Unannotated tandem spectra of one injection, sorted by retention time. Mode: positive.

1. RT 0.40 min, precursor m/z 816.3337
132.1022 100
163.0605 20
474.2204 18
325.1132 9
133.1048 7
145.0495 6
86.0965 3
475.2274 3
326.1201 2
164.0646 2
127.0374 2
146.0544 1
343.1229 1
289.0932 1

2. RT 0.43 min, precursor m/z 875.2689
362.0968 100
533.1554 13
363.0992 7
533.6524 5
353.0912 5
364.1000 2
534.1587 2
281.0704 1
272.0685 1

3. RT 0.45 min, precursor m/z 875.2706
362.0972 100
533.1553 11
363.1013 7
533.6541 6
353.0916 4
272.0652 2
534.1559 2
281.0707 1
364.0981 1

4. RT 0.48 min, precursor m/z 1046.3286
362.0970 100
533.1548 43
365.1049 16
533.6581 14
325.1117 8
363.0996 7
534.1581 7
163.0596 6
343.1234 6
364.0974 3
360.1560 2
366.1411 2
366.1087 2
534.6606 2

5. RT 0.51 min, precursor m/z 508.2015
120.0806 100
166.0857 61
365.1033 17
138.0560 7
131.0470 7
167.0903 5
144.0679 5
166.1539 5
353.0834 4
121.0833 4
103.0546 4
362.0966 4
163.0625 4
279.0373 3

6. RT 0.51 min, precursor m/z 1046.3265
362.0969 100
533.1537 48
365.1071 18
533.6580 17
163.0611 9
534.1605 8
363.1016 6
325.1103 6
343.1250 3
534.6581 3
360.1484 2
364.0922 2
353.1053 2
204.0862 2

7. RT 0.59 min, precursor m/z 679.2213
365.1057 100
337.1063 13
366.1099 11
367.1110 3
138.0486 2
622.0128 2
179.0574 2
338.1078 1
127.0380 1
420.0080 1
261.0243 1
292.1054 1
354.0980 1
385.9514 1

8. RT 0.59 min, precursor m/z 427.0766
279.0388 100
261.0308 42
237.0278 28
189.0086 20
170.9974 16
161.0166 15
179.0221 12
321.0511 11
185.0155 9
165.0086 9
184.0289 8
280.0403 8
262.0243 8
203.0252 8

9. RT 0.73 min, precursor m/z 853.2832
511.1597 100
204.0845 51
366.1336 27
512.1694 25
365.1088 22
168.0653 21
321.0516 17
444.0724 10
164.9330 9
186.0760 9
370.0810 8
377.0155 8
511.2385 8
669.0579 7

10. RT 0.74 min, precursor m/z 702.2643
362.0964 100
163.0603 50
365.1046 30
353.0916 20
325.1158 17
145.0488 16
343.1260 10
272.0622 9
263.0609 7
281.0711 6
357.2077 6
363.1010 5
191.0419 3
91.0388 3

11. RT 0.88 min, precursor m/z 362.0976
191.0389 100
91.0411 55
145.0500 52
182.0340 45
305.0785 43
152.0231 39
85.0301 37
201.0078 34
347.0983 30
261.0307 28
158.9991 26
279.0405 24
146.0195 21
353.0975 20

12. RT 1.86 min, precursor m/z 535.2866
535.2814 100
464.2458 69
419.2253 13
465.2540 11
336.1971 10
338.0051 7
346.8593 6
451.2844 6
313.1163 6
518.2560 6
337.9389 6
201.1104 5
466.2532 4
361.0445 4

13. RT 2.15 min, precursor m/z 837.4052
621.3215 100
801.3879 60
622.3267 37
591.3159 36
837.4030 20
180.1019 13
592.3134 13
150.0911 11
639.3450 11
802.4001 11
415.2395 10
277.1615 9
374.2113 8
378.1714 8

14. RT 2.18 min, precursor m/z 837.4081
621.3235 100
591.3164 69
801.3827 59
622.3257 51
305.1534 23
592.3218 23
802.3880 22
513.2999 18
803.3843 16
404.2228 15
514.3050 13
216.1196 12
287.1431 12
593.3157 11

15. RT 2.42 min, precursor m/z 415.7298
233.1300 100
136.0746 69
400.2292 60
115.0881 50
226.1192 39
198.1233 33
268.1357 25
209.0895 22
251.1177 21
339.1782 20
175.1151 17
225.1400 15
229.1279 14
91.0571 14

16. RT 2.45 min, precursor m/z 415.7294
233.1290 100
400.2292 74
136.0747 68
226.1174 31
357.1872 30
251.1121 29
374.2160 28
268.1394 25
246.1560 25
382.2219 23
198.1254 23
401.2295 22
225.1319 21
115.0840 17

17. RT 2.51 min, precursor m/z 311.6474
189.0983 100
198.1019 99
207.1073 68
253.1271 62
180.0892 35
171.0819 33
296.1265 31
171.0438 26
138.0235 26
189.0544 25
179.1174 22
271.0973 21
274.0719 20
305.1270 20

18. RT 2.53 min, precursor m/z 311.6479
189.0974 100
198.1016 87
180.0921 65
253.1279 60
207.1099 49
171.0772 41
176.0218 39
276.1320 28
296.1289 27
225.0888 24
232.1046 21
138.0236 21
191.0701 21
177.0801 19

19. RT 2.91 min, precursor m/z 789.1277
789.1215 100
350.1714 75
240.1338 49
129.1017 35
339.2053 29
185.0906 27
351.1703 25
321.1925 20
695.4089 17
110.0724 16
513.2352 15
120.0799 15
157.0977 15
611.3345 14

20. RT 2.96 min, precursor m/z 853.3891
350.1718 100
853.3848 78
513.2355 22
185.0909 20
231.1226 16
253.1173 16
129.1001 16
110.0727 14
351.1732 14
777.9937 12
239.1221 11
777.3350 11
777.6681 11
347.2220 11

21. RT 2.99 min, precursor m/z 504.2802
226.1200 100
183.1136 32
345.1777 30
200.1395 28
198.1238 27
436.2526 15
227.1224 14
230.1158 14
328.1522 14
183.1487 13
210.1228 10
231.0989 10
228.1354 9
115.0875 9

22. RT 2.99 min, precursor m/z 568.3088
226.1179 100
345.1762 34
356.1931 26
198.1252 23
257.1233 17
239.1106 14
240.0961 13
231.0973 11
436.2560 10
183.1488 10
213.0869 10
115.0852 10
227.1194 10
323.1751 8

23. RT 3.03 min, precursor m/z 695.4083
372.1866 100
211.1438 34
695.4041 30
226.1189 23
373.1949 21
183.1516 16
275.1368 16
355.1642 15
257.1218 13
198.1253 12
86.0964 10
374.1993 9
258.1106 8
129.1011 8

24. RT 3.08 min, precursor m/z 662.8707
660.3456 100
226.1191 64
662.8704 51
354.1769 48
661.3486 34
383.2034 33
606.3295 31
453.2448 25
400.2300 23
606.8309 18
198.1245 17
175.1186 16
552.3128 11
211.1442 11

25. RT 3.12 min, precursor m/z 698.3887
698.3865 100
226.1187 81
354.1762 73
453.2445 43
454.2413 40
641.8463 36
471.2653 31
642.3475 26
467.2605 23
552.3146 21
198.1243 19
566.3265 17
183.1493 16
339.1667 15

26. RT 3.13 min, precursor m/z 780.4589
780.4592 100
665.3965 75
566.3289 61
453.2461 50
354.1771 47
552.3135 42
226.1193 41
467.2634 34
666.4038 25
567.3329 18
538.3353 17
211.1448 16
339.2029 16
436.2535 14

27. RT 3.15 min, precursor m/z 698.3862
698.3852 100
226.1179 81
354.1765 71
454.2411 45
453.2425 44
471.2633 35
641.8411 31
198.1229 23
566.3265 23
642.3417 23
467.2600 20
339.2004 19
211.1436 18
552.3090 17

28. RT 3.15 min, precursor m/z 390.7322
226.1175 100
354.1763 53
116.0698 34
198.1232 27
243.1418 25
183.1118 24
200.1384 20
339.2000 18
211.1431 15
356.2281 15
183.1478 14
257.1224 13
115.0847 13
228.1336 12

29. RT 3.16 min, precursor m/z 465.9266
226.1192 100
136.0750 76
354.1775 61
233.1289 57
454.2373 41
400.2298 38
339.2009 38
453.2441 37
257.1230 33
110.0758 33
115.0886 30
198.1229 25
356.2254 25
268.1362 21

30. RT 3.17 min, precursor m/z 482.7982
226.1572 100
159.1139 86
226.1208 58
325.2267 48
116.0721 47
129.1034 41
438.3099 32
115.0872 26
198.1251 25
410.3151 19
369.2531 17
307.2170 16
256.1678 12
227.1597 11

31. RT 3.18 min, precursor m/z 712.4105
233.1301 100
187.1455 78
171.1506 61
613.3403 56
200.1046 41
414.2343 40
261.1266 39
613.8397 31
218.1125 30
201.0904 30
325.1965 25
199.1453 25
483.2819 20
169.1355 17

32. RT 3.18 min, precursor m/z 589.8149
354.1795 100
156.0776 77
243.1108 61
226.0846 44
372.1538 38
468.2218 34
257.1274 30
132.0776 30
581.3079 22
209.0578 21
355.1274 18
296.0905 18
336.1657 16
110.0730 16

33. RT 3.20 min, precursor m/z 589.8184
156.0792 100
354.1810 84
243.1120 62
226.0853 47
132.0786 43
372.1557 39
468.2237 36
257.1275 31
110.0731 25
581.3101 24
355.1303 21
355.1840 19
227.1791 18
199.1825 18

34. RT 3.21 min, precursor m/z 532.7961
156.0790 100
215.1414 60
354.1833 57
110.0729 52
212.1051 33
195.0791 30
199.1818 29
241.0844 28
230.1173 26
213.0892 26
197.1292 26
243.1355 25
468.2241 25
239.1158 24

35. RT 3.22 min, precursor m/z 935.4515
935.4461 100
183.1528 16
354.1849 9
451.2291 8
136.0774 7
901.4630 7
670.9910 7
175.1214 6
931.1928 6
741.3673 6
546.2713 5
585.7758 5
787.4210 4
534.7823 4

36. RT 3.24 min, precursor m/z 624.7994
622.0286 100
623.0317 22
187.1433 13
540.0046 10
477.9885 4
558.0176 4
173.1290 4
455.9859 3
393.9744 3
475.9866 3
415.9727 2
129.1024 2
541.0065 2
258.1450 2

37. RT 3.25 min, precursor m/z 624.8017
622.0295 100
623.0317 19
540.0076 13
558.0172 4
477.9883 4
187.1432 4
475.9963 3
393.9738 3
455.9894 2
541.0110 2
351.9607 2
413.9784 2
331.9562 2
215.1366 1

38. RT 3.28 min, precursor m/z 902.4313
187.1453 100
215.1397 41
431.2143 23
413.2053 23
902.4203 23
540.2645 20
188.1471 18
310.1802 13
344.1823 13
217.0803 11
399.1857 10
312.1531 10
173.1272 9
526.2893 9

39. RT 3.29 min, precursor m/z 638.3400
156.0768 100
352.1971 86
633.3651 47
136.0755 45
211.1443 38
578.2630 33
183.1519 30
282.1778 30
255.1442 28
110.0718 28
280.1684 26
101.0726 18
197.1264 16
467.2369 16

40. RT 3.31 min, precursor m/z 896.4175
136.0766 100
183.1502 95
787.4107 61
896.4094 60
759.3441 58
211.1444 54
750.8419 47
759.8454 47
543.2787 40
451.2309 36
607.7908 36
688.6566 35
543.7706 35
185.0906 30

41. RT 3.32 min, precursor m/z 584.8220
244.1298 100
226.1198 76
147.0768 50
453.2484 31
354.1758 29
552.3165 23
257.1226 20
198.1225 19
467.2634 18
566.3313 17
386.2230 13
211.1434 13
115.0861 13
136.0768 13

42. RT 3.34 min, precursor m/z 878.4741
372.1873 100
226.1192 34
373.1903 16
355.1576 16
267.1333 15
173.1281 13
227.1201 12
873.5558 11
622.8726 10
582.3271 10
187.1427 9
770.4299 8
237.1248 8
257.1241 7

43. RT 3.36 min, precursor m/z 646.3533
354.1766 100
156.0766 69
468.2173 52
228.1352 35
581.3019 31
257.1245 26
183.1141 22
356.1927 21
243.1095 21
355.1809 19
485.2356 19
258.1098 17
372.1522 15
211.1086 15

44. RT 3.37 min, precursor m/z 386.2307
197.1037 100
214.1302 93
285.2029 48
313.1982 44
356.2429 27
296.1743 17
312.2142 13
172.1087 10
198.1068 7
140.0827 7
215.1329 6
132.1010 6
268.1766 6
155.0820 6

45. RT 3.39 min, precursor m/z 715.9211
372.1880 100
226.1190 96
355.1613 24
198.1248 24
226.1548 23
622.8678 23
373.1910 21
159.1134 18
648.4463 17
623.3718 16
257.1248 14
663.4172 14
258.1085 13
550.3332 13

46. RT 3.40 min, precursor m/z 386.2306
197.1035 100
214.1315 74
285.2025 42
313.1981 31
356.2375 16
296.1721 14
312.2155 12
198.1086 11
172.1068 8
138.0633 8
140.0822 8
286.2120 8
215.1331 7
169.1306 6

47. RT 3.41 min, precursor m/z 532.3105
226.1187 100
309.1569 50
436.2553 37
325.1872 28
422.2402 27
198.1241 23
323.1736 23
187.1438 22
327.1678 20
115.0874 19
339.2005 17
507.3300 17
254.1652 17
211.1421 16

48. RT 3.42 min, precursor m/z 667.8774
352.1966 100
156.0769 94
529.8016 69
169.1342 67
633.3682 54
249.1595 43
136.0743 42
197.1280 39
423.2349 31
277.1540 29
298.1775 26
226.1176 24
230.1131 23
280.1664 22

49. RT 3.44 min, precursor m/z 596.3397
226.1191 100
436.2556 34
200.1395 29
309.1564 26
327.1667 19
198.1244 18
183.1133 15
227.1222 14
323.1720 13
187.1445 12
183.1486 12
115.0872 11
408.2606 11
529.2963 10

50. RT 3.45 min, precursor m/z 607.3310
226.1192 100
200.1398 69
183.1132 53
182.1281 39
436.2540 29
198.1243 26
155.1197 23
227.1204 18
551.2780 18
115.0882 17
309.1555 17
327.1663 14
493.7663 12
323.1709 11

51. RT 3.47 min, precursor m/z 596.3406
226.1192 100
436.2555 38
200.1398 25
309.1573 22
327.1666 20
183.1133 19
198.1249 17
187.1446 16
183.1502 13
323.1707 12
227.1230 11
408.2640 11
115.0875 10
529.2983 9

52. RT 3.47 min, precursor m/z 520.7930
354.1767 100
226.1184 94
116.0709 79
467.2611 71
453.2454 62
233.1295 58
198.1232 36
339.2023 35
211.1442 25
355.1788 25
257.1253 21
243.1470 21
356.2288 21
425.2520 20

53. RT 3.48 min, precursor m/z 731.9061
214.1557 100
156.0783 36
242.1496 32
352.1967 30
197.1306 28
633.3698 27
196.1439 19
529.8005 17
136.0753 15
387.2030 14
224.1393 14
530.3099 13
261.1211 13
426.2339 12

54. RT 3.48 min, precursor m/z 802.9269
345.1760 100
226.1195 58
346.1797 16
198.1251 13
227.1206 13
327.1698 13
328.1501 12
377.2209 10
248.1218 10
436.2560 9
183.1498 9
709.3369 9
726.3584 9
230.1133 7

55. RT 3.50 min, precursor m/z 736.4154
311.1705 100
183.1494 52
183.1125 50
729.4050 49
211.1446 39
448.2277 34
252.1094 32
365.2069 32
282.1836 31
420.2318 29
201.1234 26
736.4133 24
205.1176 23
212.1035 23

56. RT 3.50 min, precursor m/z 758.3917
226.1193 100
436.2544 37
327.1647 30
529.2907 30
309.1584 22
198.1242 14
270.1435 14
183.1483 13
408.2668 11
215.1372 10
227.1176 10
440.2553 9
328.1708 9
211.1424 8

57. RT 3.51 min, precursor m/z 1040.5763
1040.5784 100
665.3969 88
566.3295 43
453.2461 35
666.4008 32
354.1791 22
552.3188 20
925.5179 17
637.4036 14
567.3371 14
261.1276 13
467.2609 12
376.1843 10
538.3330 10

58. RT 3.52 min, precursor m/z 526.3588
183.1497 100
300.1918 73
211.1438 58
203.1382 34
199.1806 20
184.1516 14
227.1751 11
212.1468 11
301.1956 9
86.0965 5
413.2769 4
324.2308 4
282.1760 2
228.1782 2

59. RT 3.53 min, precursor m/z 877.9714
372.1876 100
226.1195 62
622.8713 41
623.3690 38
873.5535 24
373.1876 23
201.1248 20
198.1221 20
267.1369 18
356.1636 15
355.1588 15
438.3023 15
648.4468 14
159.1120 13

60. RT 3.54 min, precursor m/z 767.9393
767.9392 100
211.1440 92
660.3434 62
183.1488 51
606.3284 36
354.1771 33
226.1192 33
661.3451 31
606.8282 28
453.2460 23
759.4093 21
383.2051 18
400.2270 18
552.3157 16

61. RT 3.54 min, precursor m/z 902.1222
138.0544 100
204.0868 94
366.1382 90
168.0654 71
186.0757 61
214.1569 43
242.1530 39
261.1225 38
376.1905 29
377.1951 23
126.0562 19
139.0544 18
215.1582 17
760.9023 15

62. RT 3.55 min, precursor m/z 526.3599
183.1494 100
300.1921 55
211.1444 49
203.1384 30
199.1803 18
227.1759 12
301.1937 7
212.1448 7
184.1512 5
86.0988 4
324.2259 3
204.1401 3
413.2718 3
200.1861 2

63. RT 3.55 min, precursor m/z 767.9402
211.1432 100
767.9421 90
606.3311 51
660.3437 46
183.1515 40
226.1183 40
354.1783 34
759.4183 28
453.2491 28
661.3530 26
383.2042 24
324.2285 19
400.2306 19
607.3441 16

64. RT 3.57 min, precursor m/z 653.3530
354.1779 100
291.1707 83
383.2043 79
400.2273 78
226.1177 69
321.1827 65
501.3091 58
243.1450 43
337.1075 42
531.3209 41
401.2308 34
293.1873 33
337.1552 31
408.2434 30

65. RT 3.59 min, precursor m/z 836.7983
660.3442 100
226.1195 69
606.3309 61
759.4102 58
354.1773 58
661.3500 58
765.0963 47
606.8273 44
764.7706 37
764.4262 33
400.2298 32
198.1241 30
607.3304 27
453.2499 25

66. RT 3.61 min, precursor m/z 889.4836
731.3836 100
226.1190 67
641.8481 51
732.3873 38
354.1768 34
830.4513 34
642.3492 32
453.2464 30
471.2683 23
159.1116 20
552.3120 18
831.4491 13
642.8547 12
198.1242 11

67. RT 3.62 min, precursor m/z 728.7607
660.3458 100
226.1187 69
354.1772 44
661.3485 33
606.3285 32
383.2025 26
400.2294 24
606.8305 23
453.2447 20
649.3993 17
663.4013 17
198.1247 16
648.4420 14
243.1442 13

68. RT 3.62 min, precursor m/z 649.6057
226.1212 100
354.1781 34
159.1147 33
400.2300 28
337.1004 20
233.1273 19
309.1553 16
198.1224 16
237.1191 15
453.2412 13
240.0962 13
327.1691 13
226.1526 12
383.2023 12

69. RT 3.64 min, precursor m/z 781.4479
731.3795 100
226.1181 65
732.3834 42
354.1752 41
641.8448 24
471.2661 22
453.2454 20
159.1121 19
642.3474 19
663.4078 19
454.2412 16
198.1234 14
226.1537 14
648.4409 14

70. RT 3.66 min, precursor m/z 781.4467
731.3776 100
226.1177 73
354.1755 44
732.3812 40
471.2646 25
159.1119 22
454.2402 22
641.8430 22
453.2425 21
663.4089 20
198.1233 16
648.4399 16
642.3437 16
226.1535 15

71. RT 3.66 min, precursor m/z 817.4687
606.3250 100
660.3432 77
183.1484 72
711.3924 70
606.8267 68
711.8948 61
310.2105 59
226.1177 51
213.1587 50
211.1433 45
354.1749 38
185.1641 37
453.2419 33
607.3276 27

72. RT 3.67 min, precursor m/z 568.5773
226.1172 100
354.1741 80
159.1119 42
453.2448 32
471.2645 31
185.1649 30
233.1290 28
198.1238 28
183.1470 27
383.2022 26
243.1439 25
400.2287 25
454.2408 24
115.0858 19

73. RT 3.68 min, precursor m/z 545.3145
226.1177 100
354.1743 60
400.2266 46
383.2003 38
185.1639 35
183.1473 34
198.1242 26
453.2414 24
243.1442 22
233.1258 19
211.1421 17
115.0852 17
136.0753 15
175.1173 14

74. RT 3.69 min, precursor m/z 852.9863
641.8426 100
731.3777 100
746.9113 70
642.3448 66
183.1484 66
310.2098 60
747.4126 55
226.1181 51
213.1580 47
211.1431 47
453.2418 40
852.9844 39
185.1635 37
732.3809 36

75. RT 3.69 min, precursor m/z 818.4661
226.1174 100
227.1021 57
608.3710 52
379.1950 36
478.2627 35
198.1225 34
351.2017 31
340.1858 31
804.4910 29
606.3240 23
495.2900 20
310.2096 20
115.0864 19
199.1073 19

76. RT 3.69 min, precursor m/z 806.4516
226.1181 100
660.3392 77
279.1342 77
251.1387 51
606.3237 47
759.4113 41
226.1537 39
661.3462 33
188.0913 30
354.1754 29
788.4465 27
325.2228 25
115.0849 25
400.2242 24

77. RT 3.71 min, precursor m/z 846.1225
729.3971 100
280.1635 86
804.4280 80
183.1483 76
691.3448 75
572.3225 73
169.1317 72
205.1165 69
211.1428 69
228.1326 66
197.1263 65
252.1062 64
448.2268 64
230.1124 58

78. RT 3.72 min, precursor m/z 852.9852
226.1162 100
183.1469 93
310.2115 57
641.8477 54
198.1210 53
731.3759 49
746.9097 40
478.2632 38
786.4809 36
642.3435 36
379.1956 36
213.1578 32
747.4129 29
471.2639 28

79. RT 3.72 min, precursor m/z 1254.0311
379.1969 100
478.2590 77
1254.0355 70
608.3737 62
351.2026 56
479.2641 43
396.2196 36
591.3455 34
495.2893 33
297.1541 32
1247.6863 31
1248.0266 29
1248.3568 28
226.1181 26

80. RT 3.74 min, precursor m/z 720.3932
226.1172 100
227.1015 80
608.3703 66
379.1944 53
351.1990 43
478.2649 40
340.1837 35
199.1078 34
198.1218 33
590.3621 32
495.2839 32
248.1594 30
226.1537 26
115.0849 25

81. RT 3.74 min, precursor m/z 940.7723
226.1168 100
478.2622 94
379.1932 90
351.2018 66
227.1016 39
169.1313 37
608.3697 35
198.1232 31
495.2850 31
340.1857 29
940.7657 29
479.2652 27
197.1264 26
786.4828 25

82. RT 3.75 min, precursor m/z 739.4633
739.4634 100
325.1840 45
495.2873 44
396.2201 35
197.1267 35
424.2513 34
608.3708 26
169.1319 22
509.3025 20
467.2916 14
496.2899 13
200.1022 13
313.1839 12
296.1939 11

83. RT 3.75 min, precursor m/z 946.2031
414.2308 100
226.1175 72
354.1742 67
218.1120 38
613.8518 36
873.5444 31
453.2427 31
663.3942 31
614.3556 27
756.4448 27
325.1829 26
805.9748 25
806.4779 25
552.3082 23

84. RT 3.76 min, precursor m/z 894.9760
529.2915 100
226.1163 64
327.1635 39
825.4188 34
309.1518 27
530.2951 26
440.2458 18
436.2488 16
808.3937 15
422.2343 14
826.4210 13
511.2807 13
709.3256 12
198.1217 12

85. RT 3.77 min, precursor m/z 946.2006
414.2297 100
226.1172 87
354.1735 68
218.1114 38
453.2443 38
663.3983 33
613.8610 33
201.0830 32
873.5456 30
614.3627 25
806.4760 25
243.1429 25
552.3084 24
756.4401 24

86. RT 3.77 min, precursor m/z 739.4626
739.4611 100
325.1835 51
495.2859 45
197.1266 44
396.2202 40
424.2522 39
169.1320 30
608.3700 28
509.3024 26
313.1864 19
467.2951 15
296.1932 14
580.3748 14
200.1003 13

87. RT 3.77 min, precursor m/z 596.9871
226.1163 100
198.1214 30
436.2499 25
327.1635 24
309.1497 21
339.1969 20
377.2159 18
323.1729 17
183.1470 17
227.1202 16
470.2406 15
322.1715 15
580.2837 15
294.1759 12

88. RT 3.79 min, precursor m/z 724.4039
226.1154 100
443.2918 88
379.1920 53
351.1984 51
608.3681 48
227.1004 45
478.2619 45
226.1532 37
590.3574 35
683.8621 32
571.3091 27
198.1219 26
340.1824 26
169.1306 25

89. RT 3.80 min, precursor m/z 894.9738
529.2912 100
226.1147 74
327.1630 47
309.1528 36
825.4203 34
530.2927 30
808.3936 19
826.4200 18
422.2371 14
436.2485 14
598.2935 14
183.1477 14
328.1649 13
440.2443 13

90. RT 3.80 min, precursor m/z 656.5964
156.0754 100
197.1265 81
214.1519 79
352.1936 71
280.1631 66
169.1320 61
242.1465 60
183.1458 60
405.2098 60
282.1760 57
136.0752 55
211.1413 55
252.1059 54
205.1141 52

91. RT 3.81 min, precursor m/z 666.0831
214.1538 100
197.1273 76
183.1476 75
169.1306 62
156.0749 59
136.0729 58
110.0701 54
205.1158 51
280.1624 47
298.1733 40
334.1827 35
387.1975 34
196.1414 32
199.1776 32

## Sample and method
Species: Homo sapiens
Instrument: maXis
Sample: material: breast milk; extract: methanol-water (4:1); clinical group: healthy; method: positive ESI, C18 RP-UPLC, maXis Impact, 10 uL injection
Accession: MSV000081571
